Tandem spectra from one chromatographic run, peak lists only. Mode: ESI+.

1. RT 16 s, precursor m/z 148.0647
{{84.049, 999} {84.085, 423} {85.034, 36} {85.052, 41} {85.090, 32} {87.050, 42} {102.059, 88} {112.078, 28} {130.091, 27}}

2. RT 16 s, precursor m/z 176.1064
{{68.056, 76} {70.070, 999} {82.073, 53} {84.086, 93} {87.049, 215} {98.065, 419} {113.074, 238} {114.058, 59} {116.076, 185} {140.075, 48} {159.079, 80} {161.033, 102}}

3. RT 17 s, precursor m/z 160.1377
{{58.072, 85} {60.087, 154} {83.054, 254} {84.050, 234} {85.018, 133} {86.998, 70} {101.011, 57} {101.063, 361} {102.098, 77} {103.029, 284} {105.008, 185} {106.010, 71} {113.011, 187} {115.030, 71} {121.038, 217} {131.021, 120} {133.039, 446} {134.041, 120} {135.037, 55} {151.049, 106} {152.054, 145} {156.980, 67} {160.137, 999}}

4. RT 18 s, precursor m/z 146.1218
{{67.057, 29} {84.049, 443} {84.086, 999} {85.088, 47} {87.049, 190} {88.048, 47} {88.993, 37} {102.095, 39} {118.039, 28} {123.017, 32} {133.041, 36} {146.121, 67}}

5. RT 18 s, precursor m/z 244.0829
{{121.080, 124} {126.977, 143} {135.003, 116} {144.986, 204} {147.017, 71} {153.014, 176} {154.973, 141} {156.970, 80} {161.034, 80} {162.998, 999} {163.998, 331} {164.996, 270} {165.999, 72} {166.994, 78} {172.981, 143} {174.983, 79} {181.011, 109} {189.012, 74} {190.992, 908} {191.993, 186} {192.990, 387} {195.040, 74} {200.979, 238} {201.979, 97} {202.975, 94} {218.989, 809} {219.988, 266} {220.985, 370}}

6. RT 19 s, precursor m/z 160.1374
{{58.071, 59} {68.987, 92} {83.055, 106} {84.051, 79} {84.086, 85} {85.018, 175} {86.996, 149} {97.016, 59} {101.063, 269} {102.093, 67} {103.028, 408} {104.028, 67} {105.008, 190} {115.028, 216} {116.031, 67} {119.021, 71} {121.038, 350} {123.018, 115} {125.021, 67} {131.022, 185} {133.039, 524} {134.040, 207} {135.038, 71} {137.032, 69} {151.049, 452} {152.052, 77} {156.980, 106} {160.137, 999}}

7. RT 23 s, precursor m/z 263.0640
{{84.085, 107} {98.980, 140} {101.013, 165} {119.023, 272} {122.075, 292} {129.006, 236} {131.023, 192} {135.002, 115} {143.023, 165} {144.052, 121} {144.987, 100} {145.039, 146} {147.018, 398} {154.971, 174} {155.022, 229} {161.034, 231} {162.997, 513} {171.018, 144} {172.982, 225} {173.032, 424} {182.968, 105} {189.037, 125} {190.993, 941} {191.994, 141} {192.990, 144} {200.976, 216} {218.987, 999} {229.044, 120}}

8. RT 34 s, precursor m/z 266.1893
{{84.085, 234} {98.979, 300} {110.074, 158} {116.990, 134} {122.073, 220} {135.001, 85} {136.065, 999} {137.050, 105} {137.112, 832} {144.049, 87} {147.018, 79} {150.061, 78} {152.061, 157} {153.008, 93} {161.035, 89} {162.995, 106} {166.077, 140} {167.027, 62} {189.033, 69} {190.967, 62} {190.993, 126} {205.173, 180} {218.987, 136} {221.168, 994} {222.172, 189} {234.955, 164} {264.113, 67} {266.189, 560}}

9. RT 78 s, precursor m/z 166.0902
{{84.964, 999} {102.973, 183} {103.058, 677} {105.050, 88} {107.053, 49} {117.060, 138} {120.084, 930} {120.984, 72} {124.978, 64} {128.053, 49} {133.985, 176} {142.988, 357} {148.042, 84}}

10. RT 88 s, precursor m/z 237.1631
{{72.084, 85} {107.053, 757} {108.055, 45} {121.071, 94} {144.085, 36} {149.064, 71} {160.045, 30} {161.016, 37} {167.921, 33} {168.931, 61} {168.978, 42} {169.937, 139} {183.914, 102} {185.930, 53} {186.939, 78} {193.908, 29} {198.936, 91} {201.926, 70} {203.940, 130} {204.948, 35} {213.926, 47} {216.943, 141} {217.946, 35} {218.942, 32} {220.137, 117} {221.137, 34} {234.955, 999} {237.164, 44}}

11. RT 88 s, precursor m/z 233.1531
{{74.064, 297} {84.963, 156} {86.100, 289} {107.054, 397} {174.987, 235} {176.942, 274} {186.937, 162} {194.954, 162} {198.935, 917} {203.939, 412} {212.921, 215} {216.945, 999} {221.064, 192}}

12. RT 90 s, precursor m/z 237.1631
{{72.086, 63} {84.963, 36} {107.053, 821} {121.067, 32} {167.921, 36} {168.924, 35} {168.980, 35} {169.936, 128} {174.989, 58} {183.918, 121} {185.931, 74} {186.938, 63} {198.935, 156} {201.925, 68} {203.940, 152} {204.945, 54} {213.929, 28} {216.945, 127} {220.138, 231} {234.954, 999} {237.163, 38}}

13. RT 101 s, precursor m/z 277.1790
{{82.068, 21} {84.087, 30} {100.079, 122} {116.075, 26} {118.090, 124} {134.949, 20} {136.079, 60} {169.936, 38} {183.916, 32} {186.940, 20} {188.977, 25} {198.935, 130} {212.924, 26} {213.926, 53} {216.946, 131} {217.947, 21} {230.934, 35} {234.955, 999} {235.955, 102} {236.953, 65} {248.942, 41} {252.965, 201} {253.966, 40} {254.962, 25}}

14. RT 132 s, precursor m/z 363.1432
{{86.040, 198} {111.060, 73} {132.086, 94} {146.066, 65} {150.059, 132} {156.083, 58} {160.080, 40} {176.075, 48} {205.093, 44} {232.112, 40} {233.093, 52} {257.036, 52} {260.106, 241} {261.112, 55} {278.116, 574} {279.124, 62} {303.018, 51} {304.096, 999} {305.099, 200} {323.879, 53} {337.206, 60} {338.925, 65}}

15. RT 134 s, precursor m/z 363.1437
{{86.039, 125} {111.061, 54} {132.085, 50} {144.086, 70} {150.060, 57} {167.111, 43} {176.073, 76} {219.081, 44} {223.158, 32} {232.112, 83} {239.028, 33} {260.105, 307} {261.114, 33} {278.115, 491} {279.121, 74} {304.096, 999} {305.098, 147} {318.904, 34} {320.898, 45} {336.924, 45} {337.203, 45} {338.920, 34}}

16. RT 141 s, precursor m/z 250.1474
{{84.085, 53} {107.053, 34} {122.042, 69} {130.067, 29} {132.087, 31} {137.064, 999} {138.067, 74} {144.085, 65} {149.061, 31} {151.079, 45} {162.057, 35} {162.095, 44} {163.042, 44} {164.050, 32} {168.086, 58} {172.080, 33} {174.095, 30} {179.071, 49} {191.952, 30} {198.936, 32} {203.941, 48} {209.043, 33} {216.942, 78} {223.046, 40} {234.955, 481} {241.061, 28} {250.151, 51}}

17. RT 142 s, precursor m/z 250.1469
{{119.052, 29} {120.051, 26} {122.040, 59} {132.084, 30} {137.063, 999} {138.066, 64} {144.086, 48} {148.077, 31} {158.101, 25} {161.112, 25} {168.079, 35} {169.088, 30} {172.076, 52} {179.074, 61} {196.076, 27} {198.934, 68} {200.949, 33} {205.137, 28} {216.943, 74} {223.050, 46} {234.954, 409} {235.955, 30} {239.026, 30}}

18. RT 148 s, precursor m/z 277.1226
{{70.070, 39} {84.049, 29} {84.964, 31} {132.085, 37} {144.082, 45} {146.065, 70} {149.063, 30} {150.133, 32} {156.085, 41} {168.081, 77} {169.937, 32} {183.094, 28} {186.095, 85} {188.076, 34} {198.934, 80} {201.049, 38} {201.925, 31} {206.121, 88} {213.927, 76} {216.945, 194} {231.937, 37} {234.955, 999} {235.955, 101} {236.954, 170} {245.041, 28} {248.943, 35} {252.965, 329} {254.961, 47}}

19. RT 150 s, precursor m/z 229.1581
{{70.070, 339} {72.086, 281} {84.085, 135} {86.101, 434} {91.058, 32} {105.074, 42} {107.053, 34} {116.074, 999} {118.947, 33} {121.069, 35} {122.068, 33} {123.048, 120} {130.073, 33} {130.091, 41} {132.104, 32} {146.065, 40} {149.064, 134} {163.081, 59} {174.987, 35} {176.987, 52} {200.951, 47} {201.950, 33}}

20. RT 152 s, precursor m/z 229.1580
{{70.070, 278} {72.085, 199} {74.063, 31} {84.086, 59} {86.101, 457} {107.056, 31} {116.075, 999} {117.077, 36} {123.049, 34} {130.070, 33} {132.048, 35} {136.049, 38} {136.961, 35} {149.063, 90} {156.982, 37} {158.124, 36} {163.080, 36} {174.987, 53} {175.987, 33} {176.989, 30} {183.036, 38} {185.977, 43} {200.951, 66} {201.051, 36}}

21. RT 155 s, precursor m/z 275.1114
{{84.086, 65} {86.103, 34} {144.083, 36} {146.065, 58} {156.084, 149} {158.074, 40} {162.057, 39} {164.074, 33} {169.080, 157} {184.081, 126} {185.077, 37} {186.078, 42} {188.076, 53} {198.933, 92} {201.048, 42} {203.943, 43} {206.121, 75} {215.092, 44} {216.943, 186} {217.111, 47} {220.173, 74} {234.955, 999} {235.955, 134} {236.954, 45} {238.184, 73} {239.190, 37} {252.965, 340} {256.194, 79}}

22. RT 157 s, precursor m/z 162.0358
{{63.030, 36} {77.044, 42} {89.043, 388} {90.037, 34} {91.060, 66} {104.055, 79} {106.069, 36} {107.053, 70} {115.046, 73} {116.053, 999} {117.037, 50} {117.056, 98} {118.070, 36} {128.027, 77} {133.056, 126} {134.064, 330} {137.032, 54} {143.041, 69} {144.049, 874} {145.052, 45} {146.065, 151} {148.041, 66}}

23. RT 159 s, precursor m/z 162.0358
{{79.058, 24} {89.043, 360} {90.040, 22} {91.060, 23} {95.053, 25} {104.053, 23} {105.050, 43} {106.069, 57} {107.053, 106} {116.054, 999} {117.037, 39} {117.059, 108} {119.025, 29} {126.036, 23} {133.057, 96} {134.064, 366} {135.068, 33} {143.040, 38} {144.049, 579} {145.054, 75} {146.062, 46} {148.042, 27}}

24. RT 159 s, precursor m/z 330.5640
{{134.064, 38} {144.049, 42} {162.059, 999} {163.062, 99} {192.037, 38} {202.021, 57} {208.064, 127} {210.048, 67} {220.032, 90} {228.058, 62} {236.027, 38} {238.042, 133} {246.012, 55} {254.038, 79} {256.053, 147} {264.022, 155} {282.032, 414} {283.036, 45} {300.043, 83}}

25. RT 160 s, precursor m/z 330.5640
{{134.064, 39} {144.049, 40} {162.059, 999} {163.062, 94} {190.053, 21} {192.037, 30} {202.022, 61} {208.064, 124} {210.048, 71} {220.032, 93} {228.059, 56} {236.029, 32} {238.042, 148} {246.011, 56} {254.037, 69} {256.053, 150} {264.022, 154} {282.032, 419} {283.034, 38} {300.043, 83}}

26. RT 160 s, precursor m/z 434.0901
{{162.059, 763} {163.062, 81} {190.054, 69} {208.064, 320} {209.068, 42} {230.046, 999} {231.049, 57} {236.042, 20} {238.042, 37} {246.011, 60} {256.053, 51} {264.021, 180} {265.025, 24} {282.032, 500} {283.035, 59} {300.043, 84}}

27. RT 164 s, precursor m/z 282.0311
{{70.070, 26} {86.101, 273} {134.065, 30} {135.095, 36} {137.063, 999} {138.068, 83} {142.129, 35} {146.065, 30} {147.096, 112} {148.098, 41} {159.095, 37} {162.058, 180} {171.092, 39} {179.070, 39} {181.053, 57} {185.096, 26} {186.106, 32} {208.063, 37} {214.101, 79} {220.032, 49} {225.078, 54} {236.026, 37} {238.038, 56} {254.039, 52} {264.020, 61} {264.165, 41} {265.162, 52} {282.030, 171}}

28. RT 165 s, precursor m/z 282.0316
{{84.084, 101} {86.101, 224} {110.077, 49} {137.063, 999} {138.066, 112} {142.127, 89} {146.069, 97} {147.096, 220} {148.101, 74} {159.097, 134} {162.058, 302} {163.061, 57} {171.093, 73} {181.054, 57} {186.107, 56} {197.058, 51} {202.023, 57} {210.046, 96} {214.100, 155} {220.029, 67} {228.058, 75} {238.037, 57} {246.010, 49} {256.054, 121} {260.105, 65} {264.020, 127} {264.162, 75} {282.030, 233}}

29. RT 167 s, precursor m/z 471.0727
{{86.102, 69} {120.048, 109} {129.107, 79} {156.081, 101} {162.059, 429} {176.062, 316} {178.075, 148} {188.077, 81} {206.123, 66} {208.063, 154} {230.044, 116} {239.117, 77} {262.017, 258} {264.023, 116} {265.114, 73} {267.123, 76} {282.032, 355} {295.097, 999} {296.099, 162} {300.046, 69} {313.106, 154} {323.095, 66} {341.102, 67} {379.040, 65} {395.034, 99} {397.051, 142} {399.068, 78} {469.267, 89}}

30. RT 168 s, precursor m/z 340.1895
{{86.101, 30} {94.069, 24} {110.072, 46} {119.064, 72} {120.072, 27} {120.085, 23} {121.080, 288} {130.090, 25} {132.106, 34} {136.079, 38} {145.077, 36} {147.059, 999} {147.096, 42} {148.062, 66} {155.122, 30} {162.058, 127} {163.091, 82} {181.098, 38} {202.023, 28} {220.030, 28} {238.039, 33} {264.019, 40} {274.156, 37} {278.155, 45} {282.033, 136} {322.178, 170} {338.206, 24} {340.190, 35}}

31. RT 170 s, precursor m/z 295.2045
{{84.085, 102} {102.096, 65} {107.053, 791} {108.057, 51} {120.085, 101} {130.126, 62} {136.079, 134} {149.064, 135} {161.111, 100} {162.058, 162} {167.074, 56} {175.126, 55} {191.037, 82} {206.121, 999} {207.123, 132} {208.060, 174} {224.055, 117} {226.049, 71} {234.036, 94} {250.030, 54} {252.048, 239} {256.050, 51} {268.041, 59} {278.176, 666} {279.180, 87} {282.032, 82} {293.185, 81} {295.205, 74}}

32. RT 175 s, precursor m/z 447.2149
{{84.084, 42} {86.102, 65} {110.074, 51} {116.074, 41} {117.036, 46} {119.054, 34} {130.091, 64} {136.080, 114} {137.065, 36} {145.032, 365} {146.036, 62} {147.047, 45} {149.062, 60} {150.057, 34} {151.043, 44} {156.078, 54} {175.045, 80} {177.058, 999} {178.060, 120} {201.128, 56} {216.099, 40} {267.123, 46} {311.097, 65} {323.099, 61} {327.095, 44} {330.167, 37} {359.114, 42} {444.218, 40}}

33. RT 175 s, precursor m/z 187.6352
{{92.055, 462} {115.058, 353} {116.052, 711} {117.061, 572} {119.019, 375} {128.029, 458} {130.069, 410} {133.056, 331} {144.048, 441} {146.063, 694} {149.110, 968} {150.115, 345} {162.059, 999} {184.035, 576}}

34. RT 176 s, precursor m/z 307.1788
{{70.070, 999} {84.085, 196} {86.100, 70} {107.053, 114} {110.076, 91} {112.091, 613} {130.069, 166} {137.063, 329} {137.113, 84} {144.083, 70} {146.031, 119} {146.063, 105} {150.058, 92} {156.083, 129} {162.058, 111} {168.085, 69} {170.099, 679} {175.038, 74} {175.128, 70} {203.037, 323} {220.183, 95} {221.047, 306} {221.165, 147} {243.114, 94} {264.211, 256} {266.191, 108} {305.158, 96} {307.180, 151}}

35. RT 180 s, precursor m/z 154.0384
{{83.066, 46} {91.059, 53} {117.060, 109} {128.054, 950} {129.049, 135} {130.040, 44} {130.069, 95} {144.047, 62} {145.055, 111} {146.063, 999} {147.068, 82}}

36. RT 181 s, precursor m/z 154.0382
{{56.971, 44} {95.051, 59} {113.969, 31} {116.052, 30} {117.062, 102} {118.069, 72} {119.021, 33} {119.055, 41} {128.053, 999} {129.050, 163} {130.046, 42} {130.068, 91} {132.049, 40} {144.048, 32} {145.056, 156} {146.064, 900} {147.068, 87}}

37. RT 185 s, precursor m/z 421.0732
{{84.086, 33} {110.075, 41} {136.081, 28} {146.064, 118} {147.066, 30} {162.060, 64} {186.027, 49} {202.019, 48} {204.037, 63} {214.051, 125} {215.056, 31} {220.032, 95} {222.047, 107} {230.016, 158} {230.045, 127} {238.042, 128} {240.058, 172} {247.056, 30} {248.026, 412} {249.030, 57} {257.032, 45} {266.036, 999} {267.038, 100} {268.038, 28} {284.048, 172} {379.093, 37} {395.087, 32} {421.073, 57}}

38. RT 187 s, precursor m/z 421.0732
{{86.100, 61} {110.075, 71} {129.106, 91} {130.070, 62} {146.064, 167} {159.095, 75} {162.060, 82} {171.118, 70} {173.130, 62} {210.154, 71} {214.051, 174} {220.034, 66} {222.045, 95} {230.015, 100} {230.045, 184} {238.044, 181} {240.057, 157} {248.026, 300} {258.187, 85} {266.037, 999} {267.037, 94} {275.216, 162} {276.200, 416} {284.050, 98} {321.219, 216} {323.097, 69} {339.232, 380} {340.235, 86}}

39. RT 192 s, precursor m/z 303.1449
{{114.060, 64} {116.075, 82} {120.085, 76} {130.069, 186} {132.085, 338} {142.069, 80} {144.083, 72} {144.105, 60} {144.144, 102} {146.066, 87} {149.064, 77} {159.096, 999} {160.099, 127} {164.074, 91} {170.066, 135} {186.105, 73} {208.102, 56} {214.100, 120} {231.123, 667} {232.124, 64} {237.107, 58} {238.025, 61} {238.042, 83} {239.085, 64} {250.074, 58} {283.111, 141} {285.123, 58} {303.143, 445}}

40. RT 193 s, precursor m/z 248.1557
{{84.085, 124} {91.059, 119} {103.058, 43} {104.067, 44} {107.053, 107} {110.100, 32} {112.116, 186} {113.075, 126} {119.054, 77} {120.060, 76} {129.143, 39} {131.053, 106} {147.048, 40} {154.081, 31} {155.122, 607} {156.125, 35} {163.044, 32} {179.088, 70} {182.076, 93} {197.065, 28} {197.100, 69} {207.085, 37} {210.071, 128} {211.077, 44} {225.095, 999} {226.097, 143} {229.207, 55} {238.041, 31}}

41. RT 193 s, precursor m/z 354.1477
{{84.086, 201} {110.072, 105} {120.083, 110} {130.069, 794} {134.063, 211} {136.080, 227} {146.063, 134} {150.060, 966} {152.074, 999} {159.093, 176} {162.059, 143} {163.091, 595} {164.075, 295} {175.088, 125} {181.102, 113} {207.079, 168} {225.091, 313} {249.106, 333} {263.122, 257} {267.116, 243} {275.120, 234} {279.121, 156} {280.126, 132} {281.132, 297} {292.145, 108} {293.130, 213} {310.153, 119} {352.222, 137}}

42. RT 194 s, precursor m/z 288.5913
{{72.086, 86} {107.053, 460} {112.117, 66} {160.997, 57} {162.062, 105} {164.075, 140} {173.062, 68} {197.014, 71} {202.024, 82} {203.004, 90} {206.121, 830} {207.122, 95} {209.067, 53} {215.027, 64} {215.069, 68} {220.033, 121} {221.016, 563} {223.031, 64} {229.038, 53} {238.042, 205} {239.027, 999} {240.029, 74} {241.042, 114} {256.054, 269} {257.036, 783} {258.038, 90} {276.973, 132} {277.195, 121}}

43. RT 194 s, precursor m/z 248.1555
{{84.085, 155} {91.059, 86} {103.058, 71} {104.065, 54} {107.053, 109} {110.101, 36} {112.116, 228} {113.075, 119} {119.053, 72} {120.061, 94} {129.143, 49} {131.053, 120} {155.122, 605} {156.125, 42} {163.043, 45} {178.081, 40} {179.089, 78} {181.070, 38} {182.076, 82} {197.100, 48} {197.132, 29} {207.085, 56} {210.071, 142} {211.078, 51} {212.179, 33} {225.094, 999} {226.097, 133} {229.207, 42}}

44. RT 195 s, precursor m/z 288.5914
{{72.086, 163} {84.083, 91} {84.964, 92} {86.101, 89} {107.053, 354} {121.068, 108} {130.070, 130} {149.063, 97} {158.064, 95} {164.074, 156} {197.016, 102} {203.007, 163} {205.020, 243} {206.121, 767} {221.017, 514} {223.031, 719} {227.122, 101} {237.012, 88} {238.042, 217} {239.025, 999} {240.032, 104} {241.042, 587} {256.050, 186} {257.036, 622} {269.010, 90} {276.970, 178} {277.195, 116} {287.019, 441}}

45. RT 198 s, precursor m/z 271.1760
{{84.085, 112} {105.074, 54} {107.053, 999} {108.056, 68} {110.076, 46} {112.116, 372} {113.075, 87} {120.085, 48} {121.069, 92} {129.142, 62} {133.069, 54} {134.077, 59} {135.049, 163} {135.081, 48} {148.055, 75} {149.063, 55} {150.071, 570} {151.078, 83} {155.121, 497} {156.126, 66} {163.079, 209} {165.095, 242} {191.074, 474} {197.130, 50} {201.112, 54} {206.120, 111} {211.036, 55} {229.206, 70}}

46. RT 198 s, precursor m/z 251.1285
{{84.085, 296} {91.058, 211} {107.053, 205} {112.116, 416} {113.075, 210} {119.054, 115} {120.060, 160} {129.142, 152} {131.054, 150} {137.112, 139} {147.046, 124} {155.122, 846} {156.125, 303} {179.085, 159} {182.076, 265} {183.081, 190} {187.013, 235} {195.038, 110} {205.021, 364} {209.043, 128} {210.069, 181} {211.075, 116} {223.031, 575} {225.094, 999} {226.099, 975} {227.101, 131} {234.955, 484} {241.042, 622}}

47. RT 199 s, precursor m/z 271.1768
{{84.085, 200} {103.059, 40} {107.054, 999} {108.057, 107} {110.102, 42} {112.116, 334} {113.075, 97} {119.054, 53} {121.067, 42} {129.144, 62} {133.070, 55} {134.075, 55} {135.047, 150} {135.084, 43} {148.055, 87} {150.071, 466} {151.079, 90} {155.122, 521} {163.079, 292} {165.095, 239} {191.074, 404} {197.134, 38} {201.113, 60} {206.119, 98} {212.178, 48} {220.031, 51} {229.205, 73} {269.107, 41}}

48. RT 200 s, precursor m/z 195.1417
{{67.054, 28} {77.044, 38} {79.059, 168} {81.073, 70} {83.054, 34} {91.058, 183} {93.075, 201} {94.079, 36} {95.053, 111} {97.069, 37} {105.049, 142} {105.074, 130} {107.053, 40} {107.090, 241} {119.089, 35} {131.088, 43} {133.106, 115} {134.108, 42} {135.048, 115} {135.092, 31} {135.121, 999} {136.125, 53} {145.072, 30} {146.065, 36} {147.065, 50} {149.138, 42} {153.133, 50} {174.987, 58}}

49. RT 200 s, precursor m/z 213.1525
{{77.045, 21} {79.059, 170} {81.074, 39} {83.054, 33} {84.964, 28} {91.059, 91} {93.074, 325} {95.053, 35} {97.069, 47} {105.049, 52} {105.074, 31} {107.052, 23} {107.090, 195} {125.063, 30} {133.105, 116} {135.121, 999} {136.125, 103} {149.136, 55} {151.116, 21} {153.132, 28} {159.121, 27} {177.129, 27} {195.096, 45}}

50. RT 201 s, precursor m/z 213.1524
{{77.043, 20} {79.059, 221} {81.075, 54} {83.054, 51} {84.964, 27} {91.059, 99} {93.074, 299} {95.054, 56} {95.090, 32} {97.069, 52} {105.050, 85} {105.075, 87} {107.055, 20} {107.090, 167} {108.094, 28} {109.070, 27} {121.069, 29} {125.064, 31} {133.105, 102} {135.089, 20} {135.121, 999} {136.124, 77} {149.136, 48} {151.116, 34} {153.132, 29} {159.122, 23} {167.065, 21} {195.093, 71}}

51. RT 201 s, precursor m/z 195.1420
{{79.060, 139} {81.073, 37} {83.054, 81} {91.057, 153} {93.073, 203} {95.054, 89} {95.089, 48} {97.070, 75} {105.050, 47} {105.075, 101} {107.052, 62} {107.090, 217} {115.060, 37} {118.043, 33} {121.073, 33} {129.056, 74} {131.091, 43} {133.067, 33} {133.106, 150} {135.048, 112} {135.121, 999} {136.056, 37} {136.123, 90} {156.976, 37} {174.987, 106}}

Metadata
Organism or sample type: Mus musculus
Mass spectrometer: impact
Run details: material: feces; method: LC-MS C18 positive ESI, maXis Impact; extract: 50% methanol; latitude and longitude as deposited: 32.84 N, 117.26 W; health: Chagas disease (infected); treatment: Trypanosoma cruzi infection (CL+Luc); time: day 28 post-infection; infection phase: post
Keywords: Chagas, fecal, Trypanosoma cruzi
MassIVE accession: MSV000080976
